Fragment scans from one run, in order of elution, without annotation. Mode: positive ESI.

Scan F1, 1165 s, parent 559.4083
<productMz>132.995 147.119 163.039 173.072 177.040 245.081 246.073 249.151 269.932 293.144 294.932 301.100 335.255 349.228 364.405 393.036 421.011 422.974 427.374 434.762 479.547 484.660 489.303 490.598 491.357 491.401 493.383 498.330 506.396 515.411 555.834 556.386 557.144 557.351 557.436 557.479</productMz>
<rel>477 855 444 466 555 533 399 455 389 544 544 411 389 455 411 433 477 399 455 422 477 399 510 544 433 477 988 699 644 422 577 510 399 999 522 566</rel>

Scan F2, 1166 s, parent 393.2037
<productMz>126.050 131.078 149.109 187.148 193.798 238.092 243.105 243.754 261.164 280.700 292.172 299.898 305.160 319.212 326.676 327.184 327.227 338.363 339.103 346.358 348.179 375.291 375.853 376.320 385.464 389.369 390.147 390.340 391.256 391.318 393.207</productMz>
<rel>23 30 25 22 23 24 26 33 25 23 29 26 33 23 24 28 30 35 23 30 28 28 39 27 31 23 22 24 332 28 999</rel>

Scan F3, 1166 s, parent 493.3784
<productMz>122.080 135.004 150.130 225.215 241.157 249.151 255.130 272.981 301.755 329.777 354.225 354.251 356.352 357.145 362.905 365.895 372.392 391.250 423.259 423.317 423.378 425.346 431.393 435.296 447.123 447.224 452.323 453.325 454.977 455.311 459.783 472.368 475.396 491.348 491.598 493.384</productMz>
<rel>72 50 53 56 50 49 50 60 57 51 48 55 53 49 49 54 67 54 49 65 48 72 51 56 50 50 90 48 50 109 51 59 50 133 57 999</rel>

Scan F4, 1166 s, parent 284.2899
<productMz>102.094 128.022 172.161 190.864 204.001 216.921 217.109 219.151 242.154 275.879 282.286 284.292</productMz>
<rel>56 46 44 43 54 46 66 41 50 58 51 999</rel>

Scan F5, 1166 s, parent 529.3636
<productMz>138.837 195.099 199.076 217.104 221.035 226.949 227.130 232.062 232.125 245.127 272.182 321.235 349.193 353.323 391.265 392.257 393.208 443.264 459.092 464.151 464.374 464.751 465.378 469.328 473.390 484.365 486.378 486.892 487.338 489.316 508.604 526.329 526.937 527.174 527.814 529.367</productMz>
<rel>66 65 71 79 65 66 88 77 77 59 69 74 62 68 72 62 68 65 72 71 68 65 59 59 62 74 63 59 68 71 60 106 69 72 65 999</rel>

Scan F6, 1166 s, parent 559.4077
<productMz>137.095 142.066 150.022 160.204 179.109 191.046 226.961 242.984 243.152 245.078 265.171 286.178 346.932 357.153 387.259 407.087 412.154 413.214 473.342 489.322 493.099 493.368 494.103 494.414 517.372 519.280 523.284 526.329 539.280 547.599 556.062 556.355 557.330 557.366 557.456 559.412</productMz>
<rel>63 68 75 58 66 65 100 56 62 59 69 65 65 59 62 83 58 56 60 74 62 118 58 66 68 63 77 78 68 59 69 58 83 77 155 999</rel>

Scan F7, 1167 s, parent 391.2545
<productMz>86.038 91.125 114.121 115.138 132.898 138.924 139.109 144.899 147.075 147.892 151.092 153.817 172.815 173.077 176.011 181.043 187.873 227.137 231.731 236.268 247.075 253.185 267.175 278.925 296.338 323.229 335.305 349.179 353.244 359.742 368.897 386.249 387.067 388.350 389.360 391.258</productMz>
<rel>16 16 25 19 17 18 20 19 19 21 23 21 23 27 20 20 20 16 21 18 17 22 18 19 19 21 18 18 19 21 24 16 22 42 18 999</rel>

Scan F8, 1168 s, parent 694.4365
<productMz>152.136 180.949 197.980 207.180 217.106 226.951 294.935 302.112 369.119 385.235 421.267 455.262 468.324 483.962 491.929 499.311 504.318 510.123 525.389 561.397 562.454 573.144 579.379 611.410 625.178 625.388 630.380 663.264 663.444 689.703 690.914 691.441 691.595 692.441 692.542 694.446</productMz>
<rel>73 71 98 75 215 128 85 82 99 80 71 80 76 90 87 78 78 83 87 82 83 83 122 78 83 76 76 78 76 87 92 225 78 277 114 999</rel>

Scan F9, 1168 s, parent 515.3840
<productMz>90.975 150.125 208.951 226.946 239.125 243.938 249.103 251.980 265.142 306.047 310.037 311.939 312.942 315.270 330.324 362.912 374.176 381.395 382.285 447.393 448.699 451.315 461.329 461.449 472.308 473.294 475.269 477.339 478.325 479.023 481.291 495.361 497.258 511.841 512.319 513.272</productMz>
<rel>210 324 233 999 267 585 318 250 233 238 255 244 261 250 250 238 250 238 233 221 210 216 272 221 233 216 244 795 267 301 284 284 221 221 244 233</rel>

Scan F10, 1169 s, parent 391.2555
<productMz>142.048 149.850 159.113 170.916 178.800 185.150 221.098 224.124 239.178 242.157 242.294 247.001 250.161 252.183 255.058 261.033 262.931 305.304 318.960 322.811 346.148 358.110 375.301 380.444 382.240 382.357 384.192 388.214 388.355 389.278 391.261</productMz>
<rel>15 14 16 15 19 22 16 18 18 14 23 15 20 18 19 14 15 14 17 15 14 14 16 16 16 15 16 16 61 39 999</rel>

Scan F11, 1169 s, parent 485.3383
<productMz>115.055 123.078 160.126 173.082 178.170 251.065 260.105 298.171 304.230 341.255 349.172 356.278 385.233 386.302 391.274 409.364 418.988 424.297 431.374 441.290 442.303 443.228 443.298 445.392 447.283 450.000 452.316 464.425 482.287 482.322 482.440 482.794 483.272 483.336 483.365 485.344</productMz>
<rel>67 70 60 81 57 67 70 63 62 62 84 81 68 67 60 74 65 59 55 217 127 84 165 57 74 63 60 67 65 92 57 78 65 103 120 999</rel>

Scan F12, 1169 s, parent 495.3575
<productMz>157.039 158.968 217.106 217.150 226.950 229.116 230.030 243.007 259.165 262.189 276.233 281.064 293.144 294.935 304.209 358.137 358.242 362.917 381.268 427.192 427.331 428.316 435.318 451.428 452.363 453.354 454.355 455.314 456.228 459.336 475.381 492.358 493.312 493.340 493.388 495.365</productMz>
<rel>95 210 75 91 205 90 72 70 86 82 70 68 84 75 79 68 66 81 79 74 91 81 72 97 77 82 77 95 66 82 66 77 70 136 99 999</rel>

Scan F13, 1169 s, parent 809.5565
<productMz>146.116 161.128 205.012 211.191 218.928 226.954 265.958 272.196 278.189 287.845 302.206 317.182 319.277 326.160 326.879 343.236 367.264 391.260 392.261 426.411 441.297 442.299 443.313 447.339 473.283 481.393 490.228 501.338 535.310 571.298 600.516 608.890 765.093 805.501 806.731 807.516</productMz>
<rel>68 48 40 41 43 72 43 42 42 49 47 48 42 47 43 40 41 127 43 41 999 338 133 50 41 41 50 43 42 50 48 57 41 67 41 71</rel>

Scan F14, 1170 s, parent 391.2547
<productMz>78.897 127.829 130.064 157.106 158.817 167.086 169.097 173.085 184.980 203.175 209.185 214.822 236.156 241.192 251.186 268.241 305.213 311.775 316.013 320.017 331.260 335.241 341.888 345.078 354.961 373.831 375.318 379.180 386.094 388.206 388.353 389.051 389.256 389.308 389.356 391.260</productMz>
<rel>24 27 34 21 22 26 44 27 20 21 25 22 30 20 25 25 21 23 29 28 22 24 22 28 26 24 48 27 21 23 55 27 57 43 63 999</rel>

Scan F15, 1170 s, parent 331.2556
<productMz>56.001 105.064 137.967 197.972 212.100 261.127 263.144 297.155 303.068 329.164 329.172 329.237 329.728 331.259</productMz>
<rel>107 79 110 63 66 259 79 63 80 72 65 65 63 999</rel>

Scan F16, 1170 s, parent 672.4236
<productMz>173.085 184.980 190.903 191.225 197.049 217.101 226.949 235.068 251.122 254.194 254.943 265.954 275.163 280.121 301.132 311.241 331.262 363.250 391.286 418.288 441.315 469.937 471.254 477.240 495.371 537.935 541.369 559.509 643.265 669.420 669.467 669.529 669.926</productMz>
<rel>539 441 411 490 460 999 411 431 509 450 529 480 509 421 822 441 431 832 411 460 568 401 421 411 441 842 421 411 480 431 490 431 431</rel>

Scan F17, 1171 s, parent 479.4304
<productMz>97.044 125.108 152.839 173.082 217.100 223.050 226.140 239.067 243.060 259.127 265.276 265.960 321.322 338.056 343.041 345.248 362.102 368.948 394.165 415.301 421.354 427.254 433.199 435.277 437.264 441.296 442.298 444.805 461.421 462.439 464.427 476.318 476.364 477.329 477.415 479.434</productMz>
<rel>84 169 86 146 108 98 92 94 100 132 94 98 457 84 104 86 90 108 98 88 148 94 112 88 88 658 130 90 323 327 90 142 92 179 136 999</rel>

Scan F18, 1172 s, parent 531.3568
<productMz>145.097 161.102 173.077 174.081 175.028 191.101 195.097 226.954 262.230 311.159 313.273 325.031 329.244 359.198 376.370 396.887 408.815 417.452 433.293 434.247 435.253 447.220 448.267 451.317 461.232 478.226 487.302 488.738 491.236 491.377 496.424 506.213 507.278 528.560 529.304 529.362</productMz>
<rel>192 180 217 180 230 234 196 180 171 176 192 176 230 184 230 184 180 188 201 330 247 757 205 426 410 192 188 180 192 192 180 334 999 201 196 560</rel>

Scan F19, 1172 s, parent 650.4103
<productMz>112.921 133.098 144.095 146.116 147.046 173.080 217.105 226.946 227.957 236.987 252.872 283.190 283.263 289.122 360.233 379.109 400.932 424.198 428.311 438.954 445.202 472.381 537.313 539.988 570.089 578.943 587.400 593.244 635.412 647.436 647.514 647.920 648.126 648.422 648.470 650.419</productMz>
<rel>69 79 66 62 70 55 166 170 58 58 61 71 58 59 71 62 57 72 65 59 63 62 66 66 55 58 59 55 55 169 145 62 63 148 80 999</rel>

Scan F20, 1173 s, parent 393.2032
<productMz>116.137 134.101 148.076 150.960 161.795 163.170 173.095 177.005 185.117 197.137 243.024 251.168 253.055 255.928 277.163 304.166 321.210 323.110 323.221 328.034 329.076 329.701 331.259 332.270 341.404 343.666 351.928 377.333 383.114 385.346 391.257 391.321 393.207</productMz>
<rel>30 39 45 45 41 39 34 36 31 27 28 36 26 36 28 33 29 35 29 28 36 31 26 38 51 28 36 42 30 26 601 28 999</rel>

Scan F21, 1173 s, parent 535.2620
<productMz>134.997 173.076 232.914 259.937 302.180 353.251 391.256 412.049 415.214 431.401 433.203 434.213 435.254 436.246 447.217 448.232 449.280 451.317 460.833 461.225 461.273 465.319 466.341 479.343 493.333 494.542 497.354 507.271 508.281 509.277 531.378 532.361 532.855 533.308 533.362 535.268</productMz>
<rel>67 115 81 87 71 92 79 73 73 84 109 98 130 110 98 99 78 88 67 79 88 130 104 73 113 68 102 202 78 79 85 431 81 223 115 999</rel>

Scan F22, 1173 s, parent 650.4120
<productMz>158.956 190.051 192.183 217.110 226.954 237.180 263.114 281.991 283.122 329.249 331.920 333.147 337.163 357.055 361.912 423.148 425.296 433.201 446.870 476.178 477.303 499.321 514.591 515.183 515.900 516.903 563.351 584.092 587.614 604.260 636.415 639.446 647.433 647.570 648.427 650.420</productMz>
<rel>46 50 47 76 108 46 46 52 49 53 50 49 49 48 55 56 56 72 56 48 53 53 47 56 48 49 48 49 49 61 47 61 173 52 66 999</rel>

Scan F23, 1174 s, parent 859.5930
<productMz>158.962 226.948 243.117 261.228 273.955 280.293 301.202 315.154 357.190 372.142 383.917 400.292 407.010 407.183 420.867 431.364 433.301 439.288 441.294 442.299 443.305 444.333 445.252 452.408 455.273 486.364 582.184 587.286 719.879 725.364 730.051 760.972 793.526 856.013 857.557 858.029</productMz>
<rel>74 61 64 62 61 64 73 70 79 70 65 67 68 67 61 71 61 73 999 295 85 64 64 65 62 86 62 67 117 61 82 67 65 79 82 67</rel>

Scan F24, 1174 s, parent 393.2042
<productMz>55.976 120.987 121.100 145.098 158.957 166.066 173.108 174.097 182.093 197.135 198.145 227.152 243.168 245.171 249.160 261.136 269.183 279.162 307.111 323.104 331.298 332.259 335.189 335.886 342.193 347.174 347.793 349.663 353.163 355.332 369.185 377.375 386.348 390.325 391.258 393.208</productMz>
<rel>33 44 37 32 36 35 41 32 37 30 37 30 31 37 32 42 34 38 32 34 45 34 33 37 39 30 54 41 31 37 36 42 41 33 185 999</rel>

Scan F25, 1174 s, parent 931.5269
<productMz>99.003 137.000 158.962 179.979 247.987 301.061 347.092 359.127 360.241 362.079 406.140 441.294 453.277 455.156 457.844 477.331 492.283 498.903 500.313 557.984 567.312 606.769 650.909 653.308 654.321 669.266 681.343 682.340 769.439 769.486 769.552 900.450 914.660 929.215 929.702 931.536</productMz>
<rel>48 50 44 48 47 46 92 43 43 49 47 63 45 50 45 68 63 70 44 43 44 48 47 232 105 50 104 66 48 50 65 46 43 146 44 999</rel>

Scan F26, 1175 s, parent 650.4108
<productMz>174.079 175.951 217.108 218.113 219.096 265.243 300.295 311.290 316.162 321.207 332.284 337.226 337.840 341.203 395.410 423.350 443.328 446.960 493.308 498.885 499.312 515.899 516.885 570.280 581.376 588.480 599.398 605.432 607.438 630.960 646.650 647.429 647.523 648.409 648.465 650.418</productMz>
<rel>64 55 146 63 55 56 56 102 55 54 62 54 55 54 60 60 62 57 54 54 79 56 55 57 128 59 78 63 62 60 62 138 70 72 80 999</rel>

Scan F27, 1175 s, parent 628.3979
<productMz>158.958 174.084 207.189 231.850 234.068 265.958 291.163 315.231 394.912 423.231 441.210 445.365 473.416 489.879 545.336 547.223 561.327 563.343 574.327 611.411 623.136 624.630 625.369 625.393 625.458 625.946 626.373 626.424 626.494 626.649 628.406</productMz>
<rel>68 51 53 52 51 55 53 49 58 52 50 52 55 63 58 55 52 53 57 58 51 55 53 59 76 64 56 57 50 63 999</rel>

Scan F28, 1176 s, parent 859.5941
<productMz>97.036 134.999 182.081 217.098 222.954 233.182 235.266 242.913 256.130 265.961 294.945 300.961 315.151 340.692 345.318 351.004 385.236 387.287 391.828 394.188 430.904 431.373 439.163 441.296 442.297 443.298 481.553 522.317 525.344 575.859 669.554 723.303 772.259 789.506 855.547 857.529</productMz>
<rel>49 45 47 37 43 46 45 42 42 44 42 38 100 41 42 45 44 49 44 43 46 43 41 999 327 149 46 71 41 41 54 48 48 47 38 40</rel>

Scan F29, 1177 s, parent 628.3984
<productMz>117.088 141.858 148.035 149.134 173.077 175.089 217.097 266.077 277.217 300.258 314.300 340.362 387.308 477.291 478.345 488.828 491.392 496.355 501.329 511.316 517.234 527.386 584.985 607.422 608.448 618.851 625.648 625.922 628.405</productMz>
<rel>68 63 53 79 146 54 84 49 53 49 58 50 52 156 67 71 66 54 58 72 50 57 52 55 59 67 79 53 999</rel>

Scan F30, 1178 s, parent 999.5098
<productMz>158.968 251.008 305.165 315.172 361.035 401.943 404.908 421.105 441.285 465.358 510.192 521.320 533.258 537.358 539.365 539.402 542.119 542.286 545.320 561.404 625.444 628.404 635.290 646.408 653.296 655.340 693.325 779.357 783.870 931.539 932.544 933.541 951.522 953.667 979.705 997.602</productMz>
<rel>114 94 101 107 92 98 96 92 122 98 98 98 94 164 114 118 96 105 125 92 92 94 155 96 118 118 92 107 107 999 389 181 96 131 94 131</rel>

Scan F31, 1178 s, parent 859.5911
<productMz>158.958 199.091 226.950 272.147 293.140 324.293 357.147 362.925 389.202 399.959 418.162 438.173 440.154 441.296 441.369 442.303 443.311 444.276 445.409 447.335 447.898 468.334 469.273 498.895 551.245 557.191 583.268 607.242 623.325 650.930 672.567 789.737 791.612 832.549 856.252 857.686</productMz>
<rel>62 55 101 62 58 68 57 130 60 71 64 60 57 999 74 351 79 100 60 59 66 59 59 91 55 72 88 87 59 58 60 76 55 59 71 68</rel>

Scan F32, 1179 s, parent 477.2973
<productMz>135.124 142.083 147.119 151.149 164.845 179.144 199.782 215.230 223.061 225.151 227.051 255.143 262.128 297.065 319.326 321.331 322.333 365.306 368.894 371.252 381.297 394.220 420.444 421.366 421.416 424.375 441.285 444.859 450.844 461.431 462.353 471.323 474.305 474.791 475.313 477.299</productMz>
<rel>202 140 162 151 140 180 206 231 184 206 213 140 154 143 140 268 198 140 191 143 176 165 191 415 162 176 143 162 162 511 158 165 165 151 264 999</rel>

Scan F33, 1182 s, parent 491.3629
<productMz>97.099 129.988 155.034 158.960 161.123 178.082 210.188 213.092 241.130 273.132 273.277 277.750 307.138 307.795 308.693 359.123 366.246 375.271 377.944 425.298 435.372 447.347 450.308 452.332 468.397 474.343 474.386 477.417 484.813 488.259 488.307 488.343 489.315 489.340 489.405 489.786</productMz>
<rel>642 914 542 571 656 714 571 528 528 585 542 628 514 585 628 528 542 671 656 999 500 614 514 685 656 585 828 614 599 685 628 614 485 999 928 514</rel>

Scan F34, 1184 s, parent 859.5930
<productMz>158.961 159.960 203.109 226.950 302.042 307.204 317.923 320.005 329.249 333.976 357.240 414.262 417.217 431.283 437.317 439.310 441.295 442.297 443.292 446.271 451.202 455.317 485.062 486.286 489.112 499.297 506.331 558.383 587.369 605.229 651.873 655.166 720.335 789.529 845.500 857.711</productMz>
<rel>173 62 71 221 67 59 71 64 68 71 71 61 65 78 62 115 999 342 146 67 67 71 64 68 62 105 61 71 71 61 72 69 68 91 75 71</rel>

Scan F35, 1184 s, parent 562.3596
<productMz>122.058 150.000 173.077 191.103 226.951 227.963 293.208 294.941 313.170 335.097 343.847 343.899 357.153 377.340 382.281 425.292 427.314 430.051 430.909 433.297 437.317 491.375 493.330 503.603 515.292 519.348 522.305 532.360 559.363 559.381 559.467 559.509 559.578 559.886 560.427 562.364</productMz>
<rel>70 65 89 62 181 65 64 70 64 78 68 68 75 67 64 89 62 71 175 71 64 116 87 71 92 97 73 95 208 130 113 137 67 65 95 999</rel>

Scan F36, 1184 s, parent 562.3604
<productMz>122.060 133.061 146.116 158.961 206.041 226.816 226.947 265.966 267.126 289.149 309.171 344.249 362.925 364.218 367.179 421.288 430.920 441.301 451.308 477.295 479.301 491.319 494.289 498.906 525.321 545.450 559.378 560.386 560.438 562.367</productMz>
<rel>71 68 57 137 81 60 146 63 72 65 62 68 119 83 81 60 96 59 62 63 68 95 62 110 63 57 218 84 86 999</rel>

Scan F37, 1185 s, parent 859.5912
<productMz>158.963 163.936 226.949 262.240 302.219 315.155 317.209 320.133 356.852 362.946 381.301 394.689 415.178 418.311 422.330 441.121 441.296 442.301 443.288 443.315 452.200 487.854 515.120 566.885 572.410 583.271 588.305 589.333 603.443 691.390 710.512 793.549 809.664 857.499 857.540 859.595</productMz>
<rel>43 40 95 39 46 41 35 38 51 42 38 47 46 40 50 57 999 432 121 50 35 37 37 38 42 38 39 37 38 36 35 48 40 48 53 47</rel>

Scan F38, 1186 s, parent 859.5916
<productMz>158.963 194.950 199.127 226.952 229.049 253.021 285.056 312.249 315.154 316.155 327.170 329.182 358.008 362.922 372.689 378.901 380.964 406.438 430.908 441.297 442.298 451.347 477.348 563.419 566.875 587.171 628.294 656.176 658.309 659.269 682.503 725.122 789.521 793.598 794.409 859.600</productMz>
<rel>39 40 37 147 37 36 39 44 52 40 46 43 39 51 41 38 37 47 59 999 246 40 37 41 41 93 40 37 40 41 37 39 54 38 44 79</rel>

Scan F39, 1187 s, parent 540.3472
<productMz>111.118 141.091 158.968 159.968 174.074 226.949 232.124 262.251 263.148 265.963 268.929 268.969 281.295 311.934 315.155 339.046 401.279 425.307 441.292 442.312 442.868 443.300 471.316 476.341 476.989 479.344 486.447 496.290 503.414 508.118 537.391 537.432 537.581 537.884 538.383 538.593</productMz>
<rel>242 214 200 246 200 335 204 218 195 228 242 204 256 251 242 204 204 191 999 237 214 195 204 204 237 339 218 195 218 237 288 195 293 232 409 242</rel>

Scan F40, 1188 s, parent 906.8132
<productMz>158.960 226.951 245.147 264.710 273.331 299.145 311.930 324.932 362.932 371.162 398.755 430.918 431.308 441.297 441.738 449.363 459.299 463.356 477.357 491.306 491.367 493.344 499.316 513.259 544.092 563.846 634.863 639.486 702.853 770.857 776.167 793.424 838.847 838.938 862.463 903.578</productMz>
<rel>104 999 153 95 112 102 112 93 233 95 98 148 102 182 100 100 93 98 102 112 189 108 165 106 95 112 238 127 102 189 93 93 108 95 104 119</rel>

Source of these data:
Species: Peltigera hymenina (lichen)
Acquired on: maXis
Study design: Surface scrapes from 110 spots of a single Peltigera lichen piece were extracted and analysed by LC-MS/MS to map small molecules and assign them to the microbial producers. The runs are spatial samples of one specimen, with no treatment groups.
Extract: 50:50 acetonitrile/water
Material: lichen surface scrape
Method: UHPLC C18, Maxis Q-TOF, positive ESI
Dataset: Peltigera sp Lichen Average Surface Scrape
